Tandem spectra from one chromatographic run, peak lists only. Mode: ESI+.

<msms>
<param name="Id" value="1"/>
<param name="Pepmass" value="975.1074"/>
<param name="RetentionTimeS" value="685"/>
<mz>226.950 430.912 441.293 362.924 497.281 702.857 770.845 498.899 569.367 158.965 770.883 559.516 227.947 294.936</mz>
<abundance>100.00 75.29 43.21 37.35 19.78 19.59 18.31 18.13 15.93 15.75 15.20 13.18 12.08 11.54</abundance>
</msms>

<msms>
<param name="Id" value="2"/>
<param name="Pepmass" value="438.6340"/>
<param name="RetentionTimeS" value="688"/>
<mz>404.420 330.130 132.903 244.001 371.161 200.204 319.659 382.224 417.370 373.169 107.964 183.192 383.653 376.224</mz>
<abundance>100.00 95.02 91.64 91.64 91.64 88.30 86.65 84.96 84.96 83.32 79.98 79.98 79.98 78.34</abundance>
</msms>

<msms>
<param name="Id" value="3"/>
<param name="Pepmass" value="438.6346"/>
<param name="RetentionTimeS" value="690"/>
<mz>371.162 372.106 231.843 436.826 368.197 310.349 315.155 370.787 239.075 159.937 384.419 305.150 158.959 184.880</mz>
<abundance>100.00 70.10 55.18 55.18 54.01 52.85 51.73 49.44 48.27 47.11 47.11 45.99 44.82 44.82</abundance>
</msms>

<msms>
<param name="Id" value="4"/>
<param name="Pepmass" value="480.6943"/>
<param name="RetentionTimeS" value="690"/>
<mz>441.296 442.302 311.880 478.260 256.263 254.291 269.273 308.875 338.201 366.999 295.110 346.769 341.356 257.297</mz>
<abundance>100.00 32.30 21.54 20.00 19.23 18.84 17.69 17.69 16.93 16.93 16.54 16.54 15.38 14.62</abundance>
</msms>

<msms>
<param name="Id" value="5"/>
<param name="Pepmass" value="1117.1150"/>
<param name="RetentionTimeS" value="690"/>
<mz>569.382 570.388 226.952 571.384 430.906 1098.743 814.713 100.958 158.959 566.901 873.347 651.855 1076.257 625.865</mz>
<abundance>100.00 29.59 22.80 16.03 13.10 10.63 10.32 9.86 9.55 8.94 8.94 8.17 7.86 7.70</abundance>
</msms>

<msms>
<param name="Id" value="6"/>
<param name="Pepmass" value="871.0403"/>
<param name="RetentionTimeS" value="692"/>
<mz>226.948 430.912 362.923 158.962 702.862 566.888 324.887 867.565 634.882 226.998 368.345 714.801 321.195 420.812</mz>
<abundance>100.00 38.23 28.93 26.03 19.42 16.53 15.28 11.78 10.33 9.92 9.92 9.71 9.50 9.50</abundance>
</msms>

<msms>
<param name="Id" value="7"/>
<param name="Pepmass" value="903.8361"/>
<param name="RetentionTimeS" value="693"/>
<mz>226.949 770.844 566.896 606.278 158.965 634.866 702.863 430.910 520.237 498.902 515.242 575.258 362.925 594.269</mz>
<abundance>100.00 29.69 24.87 24.49 21.34 19.85 19.67 19.48 17.44 15.59 15.21 14.28 14.10 13.54</abundance>
</msms>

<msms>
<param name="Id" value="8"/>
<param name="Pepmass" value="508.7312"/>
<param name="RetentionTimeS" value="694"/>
<mz>441.294 226.950 447.763 341.367 270.325 371.157 158.958 471.800 349.181 316.794 284.290 132.069 492.548 377.423</mz>
<abundance>100.00 91.44 80.01 75.73 69.99 67.12 64.30 64.30 62.84 59.97 58.56 57.15 57.15 55.69</abundance>
</msms>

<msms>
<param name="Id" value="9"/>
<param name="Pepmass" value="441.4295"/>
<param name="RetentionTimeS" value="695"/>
<mz>438.504 439.507 371.161 315.157 226.951 60.992</mz>
<abundance>100.00 76.87 9.68 9.61 8.46 4.38</abundance>
</msms>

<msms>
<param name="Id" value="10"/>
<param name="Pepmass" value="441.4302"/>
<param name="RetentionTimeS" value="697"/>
<mz>439.502 438.501 439.294 315.151 163.151 225.275 373.158 212.235 214.247 439.258 398.233 438.433 439.392 141.924</mz>
<abundance>100.00 99.37 20.37 19.76 16.11 15.80 13.98 13.67 13.67 13.67 13.07 12.46 12.15 11.55</abundance>
</msms>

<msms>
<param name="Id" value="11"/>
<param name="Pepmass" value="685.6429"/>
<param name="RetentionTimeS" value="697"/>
<mz>226.950 430.910 158.960 173.151 282.330 566.422 388.260 682.563 245.101 481.979 337.941 376.267 263.112 447.893</mz>
<abundance>100.00 82.02 73.00 55.02 50.99 50.99 48.99 48.99 48.00 43.01 42.00 42.00 41.01 39.99</abundance>
</msms>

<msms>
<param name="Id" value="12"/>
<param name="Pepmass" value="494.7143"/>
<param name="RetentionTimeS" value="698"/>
<mz>226.950 362.925 453.787 158.960 294.937 492.544 471.805 270.318 480.449 243.287 188.106 366.655 455.130 165.169</mz>
<abundance>100.00 25.65 14.90 14.56 11.09 10.41 7.96 6.61 6.52 6.44 6.10 6.01 5.93 5.33</abundance>
</msms>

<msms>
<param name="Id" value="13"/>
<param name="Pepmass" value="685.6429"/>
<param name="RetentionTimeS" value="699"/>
<mz>226.954 158.969 362.928 272.190 134.080 264.124 70.949 414.936 129.015 530.481 218.930 474.186 483.939 271.977</mz>
<abundance>100.00 79.05 71.41 53.34 50.46 50.46 49.54 48.58 46.66 43.82 41.90 41.90 41.90 40.00</abundance>
</msms>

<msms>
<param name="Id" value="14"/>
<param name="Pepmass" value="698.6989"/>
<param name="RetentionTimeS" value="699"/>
<mz>226.951 566.888 430.913 362.926 498.905 158.961 268.956 227.947 696.021 173.149 431.903 495.558 530.857 666.449</mz>
<abundance>100.00 46.51 37.62 29.10 21.92 20.03 9.83 8.70 8.70 8.51 8.51 8.51 8.32 8.32</abundance>
</msms>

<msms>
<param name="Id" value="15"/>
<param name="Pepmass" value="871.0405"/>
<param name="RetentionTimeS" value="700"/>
<mz>226.949 566.888 430.914 362.925 498.900 634.870 569.373 702.857 294.937 760.779 570.388 867.546 593.272 158.963</mz>
<abundance>100.00 49.46 38.94 36.94 15.61 15.61 12.99 12.83 12.52 12.05 11.59 10.20 10.05 9.89</abundance>
</msms>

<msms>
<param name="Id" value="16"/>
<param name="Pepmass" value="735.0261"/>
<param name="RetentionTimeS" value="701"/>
<mz>226.950 430.915 362.925 294.930 569.385 158.963 498.900 364.926 731.536 477.171 227.953 287.203 432.928 235.130</mz>
<abundance>100.00 31.76 30.08 16.36 15.04 12.96 10.90 10.34 10.34 9.21 8.46 8.27 8.27 8.08</abundance>
</msms>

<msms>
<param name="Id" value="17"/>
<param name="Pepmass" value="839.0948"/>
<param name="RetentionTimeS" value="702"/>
<mz>226.947 566.882 158.962 430.910 362.924 702.858 227.950 837.569 505.852 703.855 175.123 634.871 291.193 297.986</mz>
<abundance>100.00 33.01 27.83 20.35 19.25 19.25 12.54 8.36 6.27 6.27 6.05 5.72 5.61 5.39</abundance>
</msms>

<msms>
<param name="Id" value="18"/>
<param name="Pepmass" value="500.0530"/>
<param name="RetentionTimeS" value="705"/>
<mz>226.949 158.961 362.922 294.934 227.953 497.568 329.757 496.563 498.455 363.945 162.937 286.299 105.068 214.132</mz>
<abundance>100.00 31.32 15.83 10.48 8.54 7.97 7.29 7.06 6.04 5.81 5.58 5.47 5.12 5.12</abundance>
</msms>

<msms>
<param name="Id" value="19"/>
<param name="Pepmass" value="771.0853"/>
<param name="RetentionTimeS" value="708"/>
<mz>226.948 498.895 566.888 430.911 158.961 362.924 634.871 263.124 499.903 702.850 635.867 349.165 227.953 426.142</mz>
<abundance>100.00 48.44 46.07 45.70 44.97 28.15 26.15 24.50 19.92 14.07 11.52 10.97 10.60 9.33</abundance>
</msms>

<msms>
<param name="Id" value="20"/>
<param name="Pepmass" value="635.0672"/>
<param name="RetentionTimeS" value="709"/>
<mz>430.913 226.950 362.924 569.381 158.961 566.888 227.955 294.933 633.416 498.898 431.918 570.376 432.922 363.973</mz>
<abundance>100.00 89.31 86.96 69.82 56.05 22.96 17.90 15.56 15.17 14.98 11.29 11.09 10.50 9.53</abundance>
</msms>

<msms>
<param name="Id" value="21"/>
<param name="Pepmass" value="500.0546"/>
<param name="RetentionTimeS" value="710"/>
<mz>226.949 362.924 227.953 158.962 430.917 497.380 493.981 294.940 477.389 267.820 50.949 363.926 182.893 232.899</mz>
<abundance>100.00 25.34 18.42 16.56 7.60 7.12 6.82 5.85 5.55 5.46 5.36 4.97 4.87 4.78</abundance>
</msms>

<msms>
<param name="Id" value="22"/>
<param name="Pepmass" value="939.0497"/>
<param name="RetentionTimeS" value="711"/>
<mz>226.949 362.918 634.872 566.887 158.962 770.849 294.932 498.901 936.540 430.914 867.536 530.195 702.869 703.901</mz>
<abundance>100.00 31.03 24.76 17.88 16.50 16.11 13.95 13.56 12.77 12.57 11.59 11.40 11.40 11.00</abundance>
</msms>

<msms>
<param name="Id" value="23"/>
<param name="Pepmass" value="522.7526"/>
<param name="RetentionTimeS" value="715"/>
<mz>158.963 520.580 320.861 184.886 480.508 388.845 226.949 270.315 519.346 520.408 279.116 287.184 298.766 448.205</mz>
<abundance>100.00 98.24 85.47 76.38 66.36 64.57 62.73 60.02 51.84 44.57 43.66 40.00 40.00 40.00</abundance>
</msms>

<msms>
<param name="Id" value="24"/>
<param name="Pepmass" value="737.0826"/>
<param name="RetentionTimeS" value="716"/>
<mz>226.948 430.912 566.890 158.962 362.925 735.545 569.378 498.896 735.487 431.914 505.134 734.801 208.124 294.956</mz>
<abundance>100.00 49.54 20.84 20.29 18.29 12.98 12.07 10.97 10.78 9.14 9.14 8.41 8.23 8.23</abundance>
</msms>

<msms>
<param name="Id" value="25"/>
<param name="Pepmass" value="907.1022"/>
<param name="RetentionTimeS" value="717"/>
<mz>226.948 634.873 903.553 770.846 430.910 904.559 575.269 702.862 498.895 566.886 158.960 576.265 362.925 661.308</mz>
<abundance>100.00 34.84 34.47 28.86 27.17 26.44 26.07 21.68 18.88 18.76 17.05 14.49 13.89 13.89</abundance>
</msms>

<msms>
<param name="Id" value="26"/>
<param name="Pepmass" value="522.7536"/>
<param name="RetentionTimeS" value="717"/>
<mz>520.571 442.296 270.319 320.863 488.338 475.506 516.933 184.883 416.001 388.846 268.292 459.289 505.548 352.348</mz>
<abundance>100.00 73.52 62.14 48.50 48.50 43.20 39.41 37.14 37.14 32.59 31.84 31.07 31.07 29.57</abundance>
</msms>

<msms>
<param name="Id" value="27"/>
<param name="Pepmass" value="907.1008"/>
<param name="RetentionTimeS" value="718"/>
<mz>226.948 770.845 702.858 904.563 903.565 634.874 362.923 430.912 838.829 158.962 566.882 905.566 498.900 576.270</mz>
<abundance>100.00 57.37 40.11 39.65 38.04 32.91 30.93 25.54 22.39 17.26 16.10 13.40 11.06 10.34</abundance>
</msms>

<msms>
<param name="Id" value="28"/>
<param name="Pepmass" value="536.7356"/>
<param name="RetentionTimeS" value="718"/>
<mz>226.951 453.781 128.951 318.791 254.289 441.298 489.870 441.345 284.294 397.430 467.214 265.956 404.908 295.940</mz>
<abundance>100.00 66.39 57.26 56.38 48.18 46.37 42.74 41.83 40.92 40.92 40.92 39.11 39.11 37.29</abundance>
</msms>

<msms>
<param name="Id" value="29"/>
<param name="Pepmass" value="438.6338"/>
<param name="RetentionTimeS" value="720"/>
<mz>436.165 371.161 391.247 201.109 346.661 327.263 436.344 298.739 214.252 373.913 432.776 292.980 226.943</mz>
<abundance>100.00 93.85 81.56 72.30 69.22 66.15 64.59 63.07 61.52 61.52 60.00 53.85 43.07</abundance>
</msms>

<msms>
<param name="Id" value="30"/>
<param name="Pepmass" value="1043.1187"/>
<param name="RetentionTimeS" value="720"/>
<mz>226.951 362.923 430.911 494.562 566.892 495.574 770.860 907.836 294.936 329.239 702.848 906.823 838.832 703.846</mz>
<abundance>100.00 51.27 43.95 22.46 19.48 19.29 19.29 17.90 16.89 16.89 16.50 14.90 14.51 11.73</abundance>
</msms>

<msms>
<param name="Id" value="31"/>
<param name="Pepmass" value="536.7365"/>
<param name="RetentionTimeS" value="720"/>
<mz>441.295 533.826 284.287 227.957 158.959 336.922 453.796 471.784 527.387 316.816 285.294 496.694 246.793 255.282</mz>
<abundance>100.00 78.42 67.59 53.17 50.47 47.77 47.77 47.77 46.87 44.17 40.54 40.54 39.64 39.64</abundance>
</msms>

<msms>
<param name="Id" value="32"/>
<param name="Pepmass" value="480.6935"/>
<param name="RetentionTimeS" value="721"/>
<mz>441.295 477.237 442.297 243.235 259.817 440.298 226.955 380.158 366.903 436.980 376.144 367.410 315.157 226.249</mz>
<abundance>100.00 34.45 24.06 22.65 22.17 22.17 21.70 21.70 21.23 21.23 20.29 18.87 18.40 17.93</abundance>
</msms>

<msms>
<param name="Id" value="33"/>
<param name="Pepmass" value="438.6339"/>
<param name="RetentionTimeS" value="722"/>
<mz>242.277 436.293 371.181 290.000 189.205 300.224 158.958 198.025 202.226 315.153</mz>
<abundance>100.00 37.14 36.37 35.63 33.34 32.59 31.83 28.79 28.04 22.73</abundance>
</msms>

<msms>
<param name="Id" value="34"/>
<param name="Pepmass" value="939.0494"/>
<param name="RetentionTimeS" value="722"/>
<mz>226.949 362.924 430.916 158.961 702.855 294.936 634.879 770.844 420.880 566.884 935.564 228.955 490.939 329.228</mz>
<abundance>100.00 30.30 29.57 23.97 21.56 18.21 16.54 15.61 12.45 12.27 12.08 11.15 10.41 10.03</abundance>
</msms>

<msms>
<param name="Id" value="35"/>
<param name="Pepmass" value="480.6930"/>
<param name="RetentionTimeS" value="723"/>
<mz>441.295 442.298 399.382 315.160 256.296 200.954 226.947 352.245 478.497 303.150 346.012 347.372</mz>
<abundance>100.00 42.38 23.80 21.42 19.99 17.14 17.14 17.14 17.14 16.66 16.66 16.66</abundance>
</msms>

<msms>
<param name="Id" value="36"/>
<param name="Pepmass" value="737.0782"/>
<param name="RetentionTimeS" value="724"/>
<mz>226.948 430.910 158.959 735.475 566.884 498.905 227.950 294.939 735.534 431.906 734.835 568.887 366.780 362.925</mz>
<abundance>100.00 40.26 33.20 26.71 25.20 21.00 19.85 16.41 15.45 15.08 12.02 10.30 9.74 9.16</abundance>
</msms>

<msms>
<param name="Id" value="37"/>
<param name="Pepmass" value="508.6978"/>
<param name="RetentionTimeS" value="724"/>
<mz>256.265 441.298 284.297 226.949 442.312 235.140 485.267 444.304 230.932 505.550 257.276 256.310 439.159 366.362</mz>
<abundance>100.00 84.60 42.58 33.84 32.30 31.28 29.23 27.69 26.16 25.12 24.62 24.10 24.10 23.58</abundance>
</msms>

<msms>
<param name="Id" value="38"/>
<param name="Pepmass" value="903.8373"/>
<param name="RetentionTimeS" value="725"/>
<mz>226.950 575.265 661.303 634.876 362.925 662.303 702.861 515.234 520.250 770.852 430.915 519.237 566.894 576.268</mz>
<abundance>100.00 37.94 37.13 28.56 26.81 26.27 24.13 16.89 16.36 16.36 12.73 12.34 12.20 11.80</abundance>
</msms>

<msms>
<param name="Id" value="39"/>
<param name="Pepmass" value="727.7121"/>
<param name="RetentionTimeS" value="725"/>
<mz>685.436 686.438 226.949 307.235 687.448 688.441 498.887 307.213 725.596 634.894 158.959 388.850 453.162 215.020</mz>
<abundance>100.00 29.79 17.83 14.33 11.63 10.67 10.03 9.88 8.92 8.28 7.64 7.64 7.64 7.48</abundance>
</msms>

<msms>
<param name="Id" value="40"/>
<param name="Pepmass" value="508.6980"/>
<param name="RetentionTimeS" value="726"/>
<mz>441.299 284.290 226.949 371.155 256.269 505.306 439.146 362.929 474.801 506.557 354.366 282.200 347.959 505.518</mz>
<abundance>100.00 32.71 29.67 28.04 26.87 17.53 17.29 16.13 14.72 14.72 13.79 13.56 13.32 13.08</abundance>
</msms>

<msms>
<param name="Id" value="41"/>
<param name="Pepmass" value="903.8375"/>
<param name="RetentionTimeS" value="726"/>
<mz>226.949 661.301 770.852 634.874 498.898 362.925 575.263 158.960 663.302 430.913 702.859 838.840 566.884 520.240</mz>
<abundance>100.00 32.03 31.40 23.25 22.49 22.36 17.29 16.26 16.02 15.76 15.25 14.99 13.98 13.60</abundance>
</msms>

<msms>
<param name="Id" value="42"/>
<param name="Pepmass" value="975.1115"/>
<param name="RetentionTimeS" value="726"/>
<mz>226.949 838.831 430.914 441.296 158.960 362.925 702.859 770.857 294.936 442.302 634.879 772.864 839.815 227.956</mz>
<abundance>100.00 34.16 33.74 32.10 29.44 27.20 27.00 20.86 19.84 19.23 15.14 13.29 13.29 12.48</abundance>
</msms>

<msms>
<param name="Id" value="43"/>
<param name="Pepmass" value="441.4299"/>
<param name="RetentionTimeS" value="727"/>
<mz>439.504 438.503 371.162 315.159 308.896 438.793 303.241 307.229 158.964 439.244 257.011 425.002 95.009 242.094</mz>
<abundance>100.00 92.31 19.43 9.46 7.67 6.78 6.52 6.52 6.39 6.39 6.27 6.27 6.14 6.14</abundance>
</msms>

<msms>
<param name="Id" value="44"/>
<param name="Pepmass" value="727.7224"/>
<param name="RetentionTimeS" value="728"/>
<mz>685.435 686.437 226.948 687.447 352.896 687.593 703.455 509.168 684.892 725.603 725.061 579.921 184.166 471.282</mz>
<abundance>100.00 64.45 45.48 26.90 15.34 10.83 10.83 10.29 9.56 9.56 9.03 8.84 8.67 8.48</abundance>
</msms>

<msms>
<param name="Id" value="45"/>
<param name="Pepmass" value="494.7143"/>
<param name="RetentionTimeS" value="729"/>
<mz>227.004 363.013 159.000 492.668 492.784 295.004 453.892 469.907</mz>
<abundance>100.00 28.79 10.26 10.20 5.39 5.13 4.94 4.17</abundance>
</msms>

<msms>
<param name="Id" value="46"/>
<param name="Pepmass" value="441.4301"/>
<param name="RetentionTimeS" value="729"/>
<mz>373.237 438.445 246.907 371.249 283.254 372.259 277.236 175.851 374.113 311.992 439.488 439.379 315.231</mz>
<abundance>100.00 95.31 85.94 70.31 62.50 62.50 60.94 57.81 57.81 56.25 54.69 45.31 40.62</abundance>
</msms>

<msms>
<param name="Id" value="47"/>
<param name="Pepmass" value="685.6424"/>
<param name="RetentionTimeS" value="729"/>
<mz>227.004 567.021 683.763 431.017 643.191 400.990 295.012 283.328 422.983 588.690 541.024 598.998 641.652 449.273</mz>
<abundance>100.00 40.65 38.76 35.01 35.01 33.13 29.37 28.75 28.75 28.13 27.51 26.88 25.64 25.00</abundance>
</msms>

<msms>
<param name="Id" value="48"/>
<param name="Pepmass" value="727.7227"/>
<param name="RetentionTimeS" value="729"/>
<mz>685.596 686.594 227.004 687.602 307.291 660.950 308.301 549.600 388.937 456.955 724.868 146.152 309.312 408.374</mz>
<abundance>100.00 35.77 14.72 12.34 11.64 8.42 8.28 7.43 6.87 6.87 6.87 6.59 6.59 6.59</abundance>
</msms>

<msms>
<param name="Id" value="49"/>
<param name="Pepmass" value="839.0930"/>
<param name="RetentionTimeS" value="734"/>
<mz>226.978 702.955 430.967 566.959 294.974 634.965 158.983 362.968 703.947 498.965 692.547 406.264 345.208 770.942</mz>
<abundance>100.00 22.69 21.88 20.70 16.27 13.93 12.48 8.14 8.14 8.04 5.51 5.06 4.88 4.79</abundance>
</msms>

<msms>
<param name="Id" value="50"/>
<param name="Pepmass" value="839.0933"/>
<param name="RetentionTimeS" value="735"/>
<mz>226.949 566.887 702.860 158.963 430.913 498.894 634.875 362.924 294.934 770.811 498.952 837.558 835.605 344.100</mz>
<abundance>100.00 29.22 27.61 20.73 19.31 14.36 13.85 12.54 9.91 7.99 7.28 6.57 5.97 5.87</abundance>
</msms>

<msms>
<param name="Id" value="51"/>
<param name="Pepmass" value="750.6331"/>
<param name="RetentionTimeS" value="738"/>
<mz>709.461 711.465 710.467 226.975 712.466 747.925 748.947 746.956 430.957 512.335 711.556 674.943 232.076 570.854</mz>
<abundance>100.00 58.94 36.25 33.86 20.45 13.42 13.42 12.46 11.66 9.91 9.58 8.62 8.15 8.15</abundance>
</msms>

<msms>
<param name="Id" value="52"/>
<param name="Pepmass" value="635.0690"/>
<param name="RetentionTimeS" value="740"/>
<mz>226.949 362.924 430.913 158.964 498.903 363.919 294.938 431.914 569.382 632.432 228.955 536.571 632.113 633.432</mz>
<abundance>100.00 65.09 59.52 43.31 14.32 13.96 13.37 11.36 11.36 9.11 9.00 8.76 7.22 7.10</abundance>
</msms>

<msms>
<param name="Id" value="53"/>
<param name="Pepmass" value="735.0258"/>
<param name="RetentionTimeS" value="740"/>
<mz>226.949 430.912 566.884 158.961 362.925 498.898 732.828 227.124 465.230 486.236 570.944 338.336 556.824 570.374</mz>
<abundance>100.00 42.16 28.12 20.64 18.32 15.31 11.92 9.25 8.90 8.36 8.36 8.18 8.18 7.83</abundance>
</msms>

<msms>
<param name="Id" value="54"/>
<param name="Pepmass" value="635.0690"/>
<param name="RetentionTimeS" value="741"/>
<mz>226.979 430.967 362.971 158.983 569.449 498.966 633.492 566.965 294.967 432.969 570.453 386.713 221.930 431.977</mz>
<abundance>100.00 60.50 51.37 32.79 20.61 17.36 15.43 7.62 6.80 6.80 6.40 5.79 5.18 5.08</abundance>
</msms>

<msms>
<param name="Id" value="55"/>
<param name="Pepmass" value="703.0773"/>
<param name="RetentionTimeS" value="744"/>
<mz>430.911 226.948 362.924 498.898 566.884 158.961 294.936 634.872 569.380 431.914</mz>
<abundance>100.00 36.45 26.76 22.45 12.56 9.57 9.04 5.61 5.14 4.76</abundance>
</msms>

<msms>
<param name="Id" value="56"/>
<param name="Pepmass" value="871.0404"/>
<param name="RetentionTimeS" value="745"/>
<mz>226.949 430.909 362.923 158.964 566.882 498.899 227.954 593.276 702.852 867.555 830.289 126.054 634.858 867.668</mz>
<abundance>100.00 25.22 24.69 20.78 20.61 14.03 13.50 13.50 12.26 9.59 9.41 9.23 9.06 8.88</abundance>
</msms>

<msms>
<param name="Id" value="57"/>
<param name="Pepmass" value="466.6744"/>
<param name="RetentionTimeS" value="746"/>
<mz>158.962 127.148 214.254 226.948 334.104 396.992 454.379 256.259 282.318 463.777 353.798 294.936</mz>
<abundance>100.00 82.48 68.75 53.75 52.49 50.00 50.00 48.74 47.48 44.99 43.73 29.99</abundance>
</msms>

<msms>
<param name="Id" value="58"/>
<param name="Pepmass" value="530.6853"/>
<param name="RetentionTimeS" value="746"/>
<mz>226.948 158.961 228.971 320.865 216.919 496.325 528.411 226.886 268.294 528.493 307.213 284.842 415.167 498.915</mz>
<abundance>100.00 49.22 13.31 11.98 10.86 10.86 10.86 10.64 9.98 9.98 9.09 8.87 8.87 8.87</abundance>
</msms>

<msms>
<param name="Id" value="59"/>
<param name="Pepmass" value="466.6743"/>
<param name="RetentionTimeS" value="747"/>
<mz>226.947 362.921 242.249 362.965 294.927 430.910 423.875 213.087 296.328 158.960 460.863 451.148 214.213 272.809</mz>
<abundance>100.00 17.83 15.68 15.68 14.43 12.47 11.76 9.80 9.80 9.62 9.62 8.73 8.56 8.20</abundance>
</msms>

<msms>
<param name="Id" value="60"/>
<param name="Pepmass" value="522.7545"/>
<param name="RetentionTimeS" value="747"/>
<mz>520.568 226.950 270.316 515.846 519.428 277.152 489.816 519.573 417.922 472.104 338.931 395.230 520.345 160.825</mz>
<abundance>100.00 94.63 85.32 63.98 62.64 61.34 61.34 61.34 60.00 60.00 57.32 57.32 57.32 55.97</abundance>
</msms>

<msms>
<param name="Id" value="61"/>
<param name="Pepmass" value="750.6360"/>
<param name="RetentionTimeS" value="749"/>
<mz>709.378 711.377 710.381 712.378 713.385</mz>
<abundance>100.00 49.90 34.94 15.72 4.75</abundance>
</msms>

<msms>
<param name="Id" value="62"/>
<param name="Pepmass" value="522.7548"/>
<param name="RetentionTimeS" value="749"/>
<mz>520.575 388.848 362.920 270.312 295.040 184.889 387.008 512.142 236.128 269.303 509.354 242.285 298.310 488.822</mz>
<abundance>100.00 50.00 46.62 39.19 34.45 33.10 33.10 32.44 31.07 31.07 30.41 29.06 28.38 28.38</abundance>
</msms>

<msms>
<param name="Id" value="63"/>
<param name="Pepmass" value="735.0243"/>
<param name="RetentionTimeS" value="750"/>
<mz>226.950 158.962 362.921 430.910 566.886 498.900 430.462 268.080 691.833 480.553 626.842 358.950 268.109 364.916</mz>
<abundance>100.00 41.41 31.20 26.61 20.40 16.20 10.40 10.00 9.80 9.00 8.80 8.60 8.40 8.40</abundance>
</msms>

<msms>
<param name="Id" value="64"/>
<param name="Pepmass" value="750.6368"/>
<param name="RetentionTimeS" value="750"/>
<mz>709.380 711.379 710.382 712.382 713.386 226.951</mz>
<abundance>100.00 52.73 48.29 21.55 4.84 4.62</abundance>
</msms>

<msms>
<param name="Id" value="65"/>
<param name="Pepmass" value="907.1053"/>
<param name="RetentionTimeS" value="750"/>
<mz>226.949 362.921 634.870 770.847 430.910 702.863 294.934 158.962 903.553 498.901 904.571 492.246 566.893 704.861</mz>
<abundance>100.00 35.42 21.29 20.30 19.10 13.43 10.25 10.05 9.85 7.96 7.96 6.77 6.27 6.27</abundance>
</msms>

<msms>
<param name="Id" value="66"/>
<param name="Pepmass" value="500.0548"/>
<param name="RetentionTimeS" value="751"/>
<mz>226.949 362.923 158.962 294.938 184.888 497.571 430.915 227.957 228.951 126.851 431.918 237.893 182.899 318.869</mz>
<abundance>100.00 31.10 28.52 20.59 13.46 9.28 8.60 8.03 8.03 7.69 6.68 5.43 5.09 4.86</abundance>
</msms>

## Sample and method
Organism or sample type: Cyanobacteria
MS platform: maXis
Preparation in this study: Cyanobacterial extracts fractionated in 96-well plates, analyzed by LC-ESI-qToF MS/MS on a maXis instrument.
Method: LC-ESI-qToF MS/MS, maXis
Data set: Cyanobacteria
Accession: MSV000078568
